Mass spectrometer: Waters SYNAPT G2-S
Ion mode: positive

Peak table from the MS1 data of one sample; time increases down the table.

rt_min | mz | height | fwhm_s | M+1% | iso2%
12.19 | 779.152 | 4.9e2 | 21 | - | -
12.19 | 441.110 | 4.8e2 | 25 | - | -
12.19 | 318.124 | 4.3e2 | 184 | - | -
12.19 | 180.068 | 4.1e2 | 20 | - | -
12.19 | 375.118 | 4.0e2 | 36 | - | -
12.19 | 138.092 | 4.0e2 | 129 | - | -
12.19 | 846.706 | 3.9e2 | 44 | 81 | -
12.19 | 724.777 | 3.9e2 | 169 | - | -
12.19 | 359.202 | 3.8e2 | 49 | - | -
12.19 | 801.699 | 3.6e2 | 60 | - | -
12.19 | 152.064 | 3.5e2 | 36 | - | -
12.19 | 161.108 | 3.4e2 | 144 | - | -
12.19 | 113.072 | 3.4e2 | 36 | - | -
12.19 | 803.650 | 3.2e2 | 32 | - | -
12.19 | 239.087 | 3.2e2 | 45 | - | -
12.19 | 175.123 | 3.2e2 | 23 | - | -
12.19 | 291.158 | 2.6e2 | 41 | - | -
12.19 | 430.248 | 2.6e2 | 28 | - | -
12.19 | 162.113 | 2.6e2 | 48 | - | -
12.19 | 658.790 | 2.5e2 | 35 | - | -
12.26 | 719.515 | 6.4e2 | 40 | 53 | -
12.26 | 478.835 | 5.9e2 | 105 | - | -
12.26 | 191.130 | 4.6e2 | 73 | - | -
12.26 | 493.122 | 4.4e2 | 32 | - | -
12.26 | 166.109 | 4.1e2 | 40 | - | -
12.26 | 302.077 | 3.9e2 | 33 | - | -
12.26 | 703.547 | 3.9e2 | 21 | - | -
12.26 | 232.170 | 3.8e2 | 76 | - | -
12.26 | 202.134 | 3.2e2 | 43 | - | -
12.26 | 444.242 | 3.1e2 | 104 | - | -
12.26 | 163.086 | 3.0e2 | 28 | - | -
12.26 | 832.242 | 3.0e2 | 40 | - | -
12.26 | 192.176 | 2.0e2 | 32 | - | -
12.32 | 137.108 | 9.7e2 | 226 | - | -
12.32 | 108.082 | 5.6e2 | 197 | - | -
12.32 | 139.098 | 5.4e2 | 204 | - | -
12.32 | 612.186 | 5.0e2 | 23 | - | -
12.32 | 152.083 | 4.4e2 | 36 | - | -
12.32 | 239.149 | 3.6e2 | 56 | - | -
12.32 | 130.159 | 3.2e2 | 61 | - | -
12.32 | 776.793 | 3.1e2 | 36 | - | -
12.32 | 445.168 | 2.8e2 | 40 | - | -
12.32 | 792.768 | 2.8e2 | 63 | - | -
12.32 | 228.233 | 2.7e2 | 69 | - | -
12.40 | 846.696 | 5.1e2 | 76 | - | -
12.40 | 147.092 | 5.1e2 | 41 | - | -
12.40 | 374.126 | 5.0e2 | 28 | - | -
12.40 | 118.087 | 4.9e2 | 52 | - | -
12.40 | 133.077 | 4.6e2 | 210 | - | -
12.40 | 698.774 | 3.4e2 | 45 | - | -
12.40 | 190.135 | 3.4e2 | 48 | - | -
12.40 | 177.102 | 3.3e2 | 28 | - | -
12.40 | 229.104 | 2.9e2 | 45 | - | -
12.40 | 150.092 | 2.2e2 | 25 | - | -
12.46 | 171.150 | 3.0e3 | 263 | - | -
12.46 | 164.119 | 6.5e2 | 209 | - | -
12.46 | 831.679 | 5.7e2 | 144 | - | -
12.46 | 614.808 | 3.5e2 | 101 | - | -
12.46 | 184.113 | 3.2e2 | 144 | - | -
12.46 | 193.109 | 2.1e2 | 32 | - | -
12.52 | 150.103 | 1.0e3 | 197 | - | -
12.52 | 280.097 | 7.3e2 | 132 | - | -
12.52 | 355.152 | 6.2e2 | 23 | - | -
12.52 | 771.610 | 4.3e2 | 32 | - | -
12.52 | 536.161 | 4.3e2 | 28 | - | -
12.52 | 656.793 | 3.8e2 | 60 | - | -
12.52 | 118.066 | 3.4e2 | 20 | - | -
12.52 | 134.097 | 3.4e2 | 182 | - | -
12.52 | 164.108 | 3.3e2 | 84 | - | -
12.60 | 354.285 | 1.3e3 | 197 | - | -
12.60 | 233.078 | 1.0e3 | 263 | - | -
12.60 | 733.531 | 7.0e2 | 41 | - | -
12.60 | 787.585 | 6.2e2 | 63 | - | -
12.60 | 139.087 | 6.0e2 | 113 | - | -
12.60 | 255.122 | 5.6e2 | 20 | - | -
12.60 | 148.112 | 4.9e2 | 48 | - | -
12.60 | 813.595 | 3.6e2 | 36 | - | -
12.65 | 829.722 | 3.9e2 | 25 | - | -
12.65 | 153.103 | 3.8e2 | 92 | - | -
12.65 | 190.110 | 3.2e2 | 32 | - | -
12.73 | 158.097 | 1.5e3 | 238 | - | -
12.73 | 175.133 | 1.1e3 | 164 | - | -
12.73 | 146.981 | 1.1e3 | 234 | - | -
12.73 | 333.094 | 6.0e2 | 212 | - | -
12.73 | 758.223 | 5.1e2 | 36 | - | -
12.73 | 303.106 | 3.6e2 | 45 | - | -
12.79 | 623.376 | 1.1e3 | 50 | 84 | -
12.79 | 258.280 | 7.4e2 | 141 | - | -
12.79 | 103.076 | 7.0e2 | 254 | - | -
12.79 | 337.108 | 6.4e2 | 40 | - | -
12.79 | 679.008 | 5.2e2 | 28 | - | -
12.79 | 693.349 | 5.0e2 | 17 | - | -
12.87 | 615.345 | 1.6e3 | 20 | 96 | -
12.87 | 639.707 | 1.3e3 | 25 | - | -
12.87 | 628.369 | 1.2e3 | 25 | 91 | -
12.87 | 643.044 | 1.1e3 | 20 | 102 | -
12.87 | 652.390 | 8.8e2 | 28 | 60 | -
12.87 | 636.065 | 8.6e2 | 20 | 150 | -
12.87 | 684.201 | 7.6e2 | 65 | - | -
12.87 | 626.716 | 6.8e2 | 20 | - | -
12.87 | 659.376 | 6.7e2 | 17 | - | -
12.87 | 645.026 | 6.4e2 | 28 | - | -
12.87 | 657.717 | 6.1e2 | 28 | 102 | -
12.87 | 430.243 | 4.7e2 | 48 | - | -
12.93 | 608.367 | 2.5e3 | 17 | 68 | -
12.93 | 606.716 | 2.1e3 | 17 | 89 | -
12.93 | 621.392 | 1.9e3 | 20 | 75 | -
12.93 | 613.692 | 1.6e3 | 28 | 113 | -
12.93 | 623.042 | 1.5e3 | 25 | 82 | -
12.93 | 637.718 | 1.3e3 | 15 | 95 | -
12.93 | 610.020 | 1.3e3 | 28 | 117 | -
12.93 | 630.021 | 1.2e3 | 24 | 68 | -
12.93 | 635.346 | 1.2e3 | 15 | 62 | -
12.93 | 136.113 | 1.1e3 | 113 | - | -
12.93 | 271.152 | 1.0e3 | 93 | - | -
12.93 | 644.333 | 7.9e2 | 32 | - | -
12.93 | 612.041 | 6.7e2 | 28 | - | -
12.93 | 640.308 | 6.2e2 | 24 | - | -
12.93 | 747.549 | 6.2e2 | 17 | - | -
12.99 | 579.017 | 3.2e3 | 25 | 81 | -
12.99 | 593.694 | 2.7e3 | 25 | 81 | -
12.99 | 584.342 | 2.4e3 | 32 | 87 | -
12.99 | 600.670 | 2.4e3 | 25 | 82 | -
12.99 | 592.041 | 2.2e3 | 37 | 115 | -
12.99 | 577.365 | 2.2e3 | 37 | 86 | -
12.99 | 580.670 | 2.1e3 | 32 | 110 | -
12.99 | 599.351 | 1.8e3 | 37 | 55 | -
12.99 | 595.681 | 1.7e3 | 29 | 77 | -
12.99 | 605.995 | 1.4e3 | 24 | 83 | -
12.99 | 582.692 | 1.1e3 | 24 | 135 | -
12.99 | 649.326 | 1.0e3 | 33 | 118 | -
12.99 | 629.324 | 1.0e3 | 29 | 80 | -
12.99 | 620.672 | 1.0e3 | 20 | 86 | -
12.99 | 597.368 | 1.0e3 | 25 | - | -
12.99 | 624.695 | 8.4e2 | 28 | 146 | -
12.99 | 605.065 | 6.8e2 | 20 | 157 | -
12.99 | 731.579 | 4.9e2 | 37 | - | -
13.07 | 569.667 | 2.9e3 | 20 | 91 | -
13.07 | 564.343 | 2.8e3 | 29 | 107 | -
13.07 | 554.991 | 2.8e3 | 25 | 75 | -
13.07 | 562.691 | 2.6e3 | 29 | 95 | -
13.07 | 549.666 | 2.5e3 | 29 | 99 | -
13.07 | 585.994 | 2.3e3 | 29 | 95 | -
13.07 | 533.339 | 2.2e3 | 25 | 75 | -
13.07 | 548.349 | 1.9e3 | 33 | 55 | -
13.07 | 610.625 | 1.5e3 | 20 | 86 | -
13.07 | 576.645 | 1.4e3 | 25 | - | -
13.07 | 553.340 | 1.2e3 | 24 | - | -
13.07 | 560.317 | 1.2e3 | 17 | - | -
13.07 | 561.039 | 9.7e2 | 37 | - | -
13.07 | 574.992 | 9.5e2 | 12 | - | -
13.07 | 604.341 | 8.4e2 | 29 | - | -
13.13 | 571.319 | 4.1e3 | 20 | 58 | -
13.13 | 536.644 | 3.8e3 | 17 | 90 | -
13.13 | 551.321 | 3.6e3 | 25 | 88 | -
13.13 | 556.644 | 3.5e3 | 20 | 97 | -
13.13 | 565.994 | 3.4e3 | 24 | 84 | -
13.13 | 771.460 | 3.3e3 | 25 | 82 | -
13.13 | 534.992 | 3.3e3 | 25 | 73 | -
13.13 | 590.623 | 3.2e3 | 17 | 72 | -
13.13 | 570.623 | 3.1e3 | 17 | 91 | -
13.13 | 585.298 | 2.9e3 | 17 | 82 | -
13.13 | 576.282 | 2.7e3 | 17 | - | -
13.13 | 757.433 | 2.6e3 | 20 | 113 | -
13.13 | 605.298 | 2.4e3 | 20 | 73 | -
13.13 | 793.472 | 2.1e3 | 20 | 76 | -
13.13 | 768.981 | 2.1e3 | 25 | - | -
13.13 | 779.444 | 2.1e3 | 17 | - | -
13.13 | 844.437 | 2.0e3 | 17 | - | -
13.13 | 561.969 | 1.9e3 | 13 | 71 | -
13.13 | 599.976 | 1.8e3 | 22 | - | -
13.13 | 595.948 | 1.8e3 | 17 | 96 | -
13.13 | 213.112 | 1.7e3 | 37 | - | -
13.13 | 815.481 | 1.6e3 | 17 | 86 | -
13.13 | 801.957 | 1.5e3 | 13 | 68 | -
13.13 | 790.994 | 1.5e3 | 29 | 63 | -
13.13 | 625.297 | 1.4e3 | 24 | 71 | -
13.13 | 619.974 | 1.3e3 | 32 | 144 | -
13.13 | 520.315 | 1.2e3 | 29 | 101 | -
13.13 | 639.975 | 1.2e3 | 28 | - | -
13.13 | 540.651 | 1.2e3 | 29 | 79 | -
13.13 | 591.319 | 1.2e3 | 28 | 92 | -
13.13 | 547.629 | 1.2e3 | 17 | - | -
13.13 | 614.650 | 9.6e2 | 29 | 134 | -
13.13 | 361.145 | 9.5e2 | 37 | - | -
13.13 | 776.967 | 9.0e2 | 42 | - | -
13.13 | 820.449 | 8.8e2 | 22 | - | -
13.13 | 732.938 | 8.4e2 | 33 | 114 | -
13.13 | 744.487 | 7.9e2 | 33 | - | -
13.13 | 841.958 | 7.6e2 | 33 | - | -
13.13 | 649.320 | 6.4e2 | 33 | - | -
13.21 | 103.956 | 4.1e3 | 233 | - | -
13.21 | 749.445 | 3.9e3 | 17 | 81 | -
13.21 | 830.412 | 3.8e3 | 17 | 80 | -
13.21 | 561.273 | 3.8e3 | 12 | - | -
13.21 | 680.929 | 3.6e3 | 17 | 75 | -
13.21 | 647.368 | 3.6e3 | 17 | 37 | -
13.21 | 102.128 | 3.5e3 | 12 | - | -
13.21 | 555.948 | 3.5e3 | 17 | - | -
13.21 | 702.941 | 3.4e3 | 17 | 95 | -
